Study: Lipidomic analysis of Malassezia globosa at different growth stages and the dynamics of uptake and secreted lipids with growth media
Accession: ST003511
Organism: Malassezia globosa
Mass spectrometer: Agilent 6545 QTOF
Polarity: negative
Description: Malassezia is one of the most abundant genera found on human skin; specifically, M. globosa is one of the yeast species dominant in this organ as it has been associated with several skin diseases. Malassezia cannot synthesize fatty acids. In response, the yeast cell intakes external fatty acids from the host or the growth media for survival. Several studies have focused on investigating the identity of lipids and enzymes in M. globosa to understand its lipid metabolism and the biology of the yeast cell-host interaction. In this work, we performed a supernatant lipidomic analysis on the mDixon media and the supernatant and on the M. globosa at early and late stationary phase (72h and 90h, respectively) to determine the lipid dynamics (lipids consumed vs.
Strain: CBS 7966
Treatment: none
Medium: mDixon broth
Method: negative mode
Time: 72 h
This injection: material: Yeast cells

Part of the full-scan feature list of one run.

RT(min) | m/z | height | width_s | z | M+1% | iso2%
7.99 | 813.601 | 1.0e3 | 13 | - | - | -
8.00 | 383.318 | 9.7e2 | 9 | - | - | -
8.00 | 175.021 | 1.7e3 | 11 | - | - | -
8.00 | 220.028 | 1.1e3 | 11 | - | - | -
8.00 | 203.034 | 9.8e2 | 8 | - | - | -
8.01 | 235.024 | 1.1e3 | 11 | - | - | -
8.02 | 113.003 | 1.7e3 | 11 | - | - | -
8.02 | 206.015 | 1.1e3 | 13 | - | - | -
8.02 | 218.929 | 1.2e3 | 7 | - | - | -
8.05 | 789.622 | 8.3e2 | 18 | - | - | -
8.05 | 245.028 | 1.1e3 | 2 | - | - | -
8.05 | 983.993 | 9.1e2 | 16 | - | - | -
8.06 | 231.013 | 1.1e3 | 13 | - | - | -
8.07 | 725.644 | 1.5e3 | 20 | - | - | -
8.07 | 177.016 | 1.0e3 | 10 | - | - | -
8.07 | 245.030 | 9.2e2 | 5 | - | - | -
8.07 | 128.001 | 9.3e2 | 15 | - | - | -
8.08 | 161.004 | 9.4e2 | 6 | - | - | -
8.08 | 174.828 | 8.6e2 | 38 | - | - | -
8.10 | 119.025 | 1.0e3 | 16 | - | - | -
8.13 | 107.025 | 1.2e3 | 1 | - | - | -
8.13 | 246.027 | 1.1e3 | 1 | - | - | -
8.13 | 220.027 | 9.1e2 | 8 | - | - | -
8.13 | 245.031 | 9.0e2 | 3 | - | - | -
8.13 | 275.019 | 9.0e2 | 12 | - | - | -
8.14 | 116.025 | 9.8e2 | 7 | - | - | -
8.18 | 663.164 | 8.4e2 | 5 | - | - | -
8.21 | 161.004 | 1.2e3 | 14 | - | - | -
8.22 | 221.024 | 1.5e3 | 2 | - | - | -
8.22 | 709.152 | 1.0e3 | 31 | - | - | -
8.22 | 160.008 | 9.7e2 | 6 | - | - | -
8.25 | 134.895 | 1.0e3 | 5 | - | - | -
8.25 | 104.997 | 1.2e3 | 3 | - | - | -
8.26 | 247.024 | 1.4e3 | 25 | - | - | -
8.26 | 109.040 | 1.1e3 | 2 | - | - | -
8.28 | 231.015 | 9.1e2 | 4 | - | - | -
8.29 | 246.026 | 1.7e3 | 11 | - | - | -
8.29 | 263.036 | 9.9e2 | 7 | - | - | -
8.30 | 531.318 | 1.1e3 | 24 | - | - | -
8.30 | 190.019 | 1.6e3 | 6 | - | - | -
8.31 | 235.023 | 1.2e3 | 12 | - | - | -
8.31 | 207.010 | 9.6e2 | 15 | - | - | -
8.32 | 217.035 | 8.3e2 | 11 | - | - | -
8.35 | 955.971 | 1.8e3 | 48 | - | - | -
8.35 | 128.001 | 8.5e2 | 4 | - | - | -
8.36 | 186.007 | 1.9e3 | 14 | - | - | -
8.36 | 247.062 | 9.0e2 | 10 | - | - | -
8.36 | 489.315 | 9.2e2 | 10 | - | - | -
8.37 | 248.025 | 1.8e3 | 16 | - | - | -
8.37 | 114.936 | 8.8e2 | 6 | - | - | -
8.39 | 148.008 | 1.0e3 | 9 | - | - | -
8.40 | 103.002 | 1.6e3 | 3 | - | - | -
8.40 | 143.901 | 1.5e3 | 17 | - | - | -
8.40 | 206.013 | 1.3e3 | 2 | - | - | -
8.41 | 245.029 | 1.1e3 | 3 | - | - | -
8.41 | 136.862 | 1.3e3 | 5 | - | - | -
8.41 | 231.011 | 9.5e2 | 11 | - | - | -
8.42 | 233.029 | 8.9e2 | 10 | - | - | -
8.43 | 177.002 | 9.1e2 | 6 | - | - | -
8.43 | 220.028 | 1.2e3 | 6 | - | - | -
8.44 | 156.014 | 1.0e3 | 8 | - | - | -
8.46 | 206.015 | 1.2e3 | 7 | - | - | -
8.47 | 217.015 | 9.4e2 | 3 | - | - | -
8.47 | 104.997 | 1.2e3 | 4 | - | - | -
8.48 | 245.029 | 1.1e3 | 3 | - | - | -
8.49 | 116.025 | 1.0e3 | 6 | - | - | -
8.52 | 149.004 | 9.8e2 | 3 | - | - | -
8.53 | 231.011 | 1.1e3 | 6 | - | - | -
8.53 | 161.004 | 1.0e3 | 3 | - | - | -
8.53 | 159.023 | 8.3e2 | 6 | - | - | -
8.54 | 129.021 | 1.4e3 | 5 | - | - | -
8.55 | 174.024 | 1.6e3 | 6 | - | - | -
8.56 | 147.009 | 1.9e3 | 7 | - | - | -
8.56 | 160.008 | 8.3e2 | 7 | - | - | -
8.56 | 246.065 | 9.1e2 | 2 | - | - | -
8.57 | 798.171 | 9.4e2 | 3 | - | - | -
8.58 | 230.014 | 1.1e3 | 4 | - | - | -
8.58 | 247.026 | 1.2e3 | 2 | - | - | -
8.58 | 128.002 | 1.1e3 | 4 | - | - | -
8.58 | 174.828 | 8.5e2 | 8 | - | - | -
8.59 | 167.836 | 9.0e2 | 4 | - | - | -
8.59 | 192.014 | 8.5e2 | 5 | - | - | -
8.59 | 797.169 | 8.3e2 | 10 | - | - | -
8.59 | 221.008 | 8.8e2 | 2 | - | - | -
8.61 | 125.900 | 1.5e3 | 10 | - | - | -
8.61 | 114.937 | 8.8e2 | 1 | - | - | -
8.61 | 177.016 | 1.0e3 | 2 | - | - | -
8.61 | 559.328 | 9.6e2 | 4 | - | - | -
8.62 | 169.834 | 8.4e2 | 10 | - | - | -
8.62 | 339.328 | 8.5e2 | 12 | - | - | -
8.63 | 119.025 | 1.5e3 | 3 | - | - | -
8.64 | 470.282 | 1.2e3 | 9 | - | - | -
8.65 | 115.921 | 1.6e3 | 9 | - | - | -
8.65 | 335.013 | 8.6e2 | 7 | - | - | -
8.66 | 471.277 | 1.5e3 | 9 | - | - | -
8.66 | 415.271 | 1.4e3 | 8 | - | - | -
8.66 | 441.289 | 9.3e2 | 4 | - | - | -
8.66 | 149.010 | 1.7e3 | 4 | - | - | -
8.66 | 132.016 | 1.5e3 | 3 | - | - | -
8.67 | 417.285 | 1.0e3 | 4 | - | - | -
